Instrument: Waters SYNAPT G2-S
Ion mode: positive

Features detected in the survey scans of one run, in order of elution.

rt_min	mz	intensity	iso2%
1.01	230.889	1.6e3	-
4.84	217.104	2.5e3	-
5.56	158.096	2.4e3	-
6.29	96.961	3.6e3	-
6.51	215.124	7.9e3	-
6.84	137.987	1.9e3	-
6.98	98.961	1.5e3	-
7.02	809.236	2.1e3	-
7.04	696.211	1.8e3	-
7.07	827.916	3.4e3	-
7.07	789.902	1.5e3	-
7.10	812.074	8.4e3	-
7.10	811.907	7.8e3	-
7.10	974.087	4.8e3	-
7.10	974.690	4.6e3	-
7.10	809.072	4.2e3	-
7.10	811.743	2.4e3	-
7.10	693.633	2.1e3	-
7.10	712.791	2.0e3	-
7.10	827.753	1.9e3	-
7.10	794.735	1.8e3	-
7.10	970.691	1.8e3	-
7.10	712.650	1.8e3	-
7.10	927.472	1.6e3	-
7.13	830.922	7.8e3	-
7.13	974.486	6.1e3	-
7.13	974.287	6.1e3	-
7.13	831.255	5.3e3	-
7.13	830.753	5.1e3	-
7.13	997.107	4.0e3	-
7.13	996.907	3.9e3	-
7.13	974.888	3.4e3	-
7.13	712.505	3.3e3	-
7.13	844.163	3.2e3	-
7.13	844.744	3.1e3	-
7.13	997.303	3.1e3	-
7.13	693.171	3.0e3	-
7.13	692.964	2.5e3	-
7.13	996.703	2.4e3	-
7.13	797.569	2.0e3	-
